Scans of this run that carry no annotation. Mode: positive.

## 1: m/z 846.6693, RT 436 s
843.9603:33  838.6256:31  788.6138:999  184.0738:756

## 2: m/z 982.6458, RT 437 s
982.6443:200  788.6136:999  184.0736:112

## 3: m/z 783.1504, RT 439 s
642.5701:225  392.2919:293  361.2890:168  361.2741:417  294.3122:543  203.1842:84  184.0750:999

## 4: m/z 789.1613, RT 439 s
185.0764:38  184.0735:999  125.0001:52  86.0982:22

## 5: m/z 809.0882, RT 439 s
809.0956:88  749.5702:999  749.5299:68  625.5883:294  625.5616:166  184.0728:528  146.9790:90

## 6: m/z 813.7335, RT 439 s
811.0869:72  795.6602:68  186.0778:121  185.0764:335  184.0737:999  124.9999:31

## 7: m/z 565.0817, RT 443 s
565.0870:121  371.0540:999  353.0538:41  329.0085:225  311.0092:22  310.9936:22  294.9990:62  268.9481:33  195.0355:323  116.9710:35

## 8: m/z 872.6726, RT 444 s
814.6300:999  813.5532:26  184.0732:288

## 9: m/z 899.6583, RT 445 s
899.6705:999  882.6065:27  872.6191:57  841.6694:102  841.6356:174  840.5748:13  828.6863:11  828.6459:74  805.6710:13  780.5620:26  198.0919:33  185.0763:19  184.0738:136  86.0988:63

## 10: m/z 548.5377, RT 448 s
548.5371:999  530.5397:78  282.2843:151  264.2691:508  254.2416:162  252.2819:72  252.2684:18  236.2381:298

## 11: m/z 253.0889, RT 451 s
253.0902:78  195.0360:999  152.9903:42  134.9793:45  116.9686:788  114.9541:27  59.0636:445

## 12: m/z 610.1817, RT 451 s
610.1833:999  577.1272:34  489.0525:25  415.0380:55  400.9847:71  371.1010:17  355.0697:638  326.9652:25  281.0510:117  266.9989:111  221.0847:121  147.0654:25  73.0501:20

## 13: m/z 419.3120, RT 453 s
419.3132:999  410.3058:170  392.3168:27  362.3741:13  314.9868:92  306.1392:48  299.0162:98  262.2532:81  222.0197:47  184.0745:9  162.9483:202  149.0457:25  149.0310:17  149.0203:52  118.9184:22  71.0971:48

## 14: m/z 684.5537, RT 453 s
684.5463:898  667.5316:577  667.4567:220  649.5374:230  649.5134:732  489.3834:71  385.2757:282  339.2901:999  311.2435:188  283.2847:27  267.2156:78  229.1627:24  95.0917:47

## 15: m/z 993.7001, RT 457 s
993.7045:216  934.5427:22  933.6761:25  933.6301:499  799.6646:999  797.1149:36  781.6627:31  638.5836:21  304.0222:21  184.0725:151

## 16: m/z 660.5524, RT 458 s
660.5510:640  643.5581:87  643.5247:401  625.5416:84  625.5151:307  361.2796:125  339.2894:999  337.2746:74  287.2353:161  269.2339:141  215.1854:34  203.1810:65  187.1494:24  133.1031:26

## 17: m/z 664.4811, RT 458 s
608.3920:999  607.3898:85  552.3315:804  551.3244:211  496.3124:47  496.2674:674  495.2650:300  440.2055:238  439.2025:124  384.1482:104  383.1402:58

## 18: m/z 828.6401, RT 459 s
810.6702:66  770.6123:32  769.5339:21  666.6366:999  648.6708:30  648.6260:628  646.5594:29  300.2899:40  282.2799:45  264.2732:63  198.1076:22  198.0874:95  184.0719:289

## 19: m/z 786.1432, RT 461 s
651.9911:831  184.0806:295  184.0747:999

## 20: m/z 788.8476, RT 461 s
786.1678:64  770.6593:79  185.0765:252  184.0739:999  125.0005:43

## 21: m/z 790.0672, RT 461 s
787.1829:51  771.6679:26  186.0778:89  185.0765:314  184.0735:999  125.0013:38  86.0979:20

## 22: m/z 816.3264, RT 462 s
814.7052:25  814.6805:44  814.6416:25  813.7259:25  813.6750:322  795.7728:25  795.6894:48  612.6052:60  186.0770:76  185.0759:127  184.0737:999  166.0663:21  125.0011:68  86.0959:26

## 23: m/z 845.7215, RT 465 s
845.7103:295  787.6666:999  184.0730:216

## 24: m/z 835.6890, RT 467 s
833.0178:46  776.5939:999  652.6006:584

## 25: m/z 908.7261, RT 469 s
908.7169:165  850.6662:999  184.0742:117

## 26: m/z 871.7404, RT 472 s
871.7288:145  813.6806:999  184.0737:199

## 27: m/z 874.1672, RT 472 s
874.1582:999  844.1406:354  836.6637:472  835.6626:300  815.6967:743  815.6656:22  814.6176:67  814.5663:303  777.6091:65  777.5797:43  776.5844:332  776.5533:22  653.6224:60  615.4358:19  529.3391:71  528.8436:30  184.0757:88

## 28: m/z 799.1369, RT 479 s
797.2065:32  617.5141:939  617.4931:123  605.1011:56  605.0704:361  587.0563:110  411.0493:999  313.2809:40  217.0179:499  184.0733:31

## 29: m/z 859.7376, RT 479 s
852.6859:102  852.6515:22  829.6605:47  801.6780:999  603.4585:56  184.0726:483  125.0016:24

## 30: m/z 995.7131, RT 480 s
995.7135:221  801.6821:999  184.0731:125

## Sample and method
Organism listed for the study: Homo sapiens/Rattus norvegicus
Sample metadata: method: QTOF positive mode
Project: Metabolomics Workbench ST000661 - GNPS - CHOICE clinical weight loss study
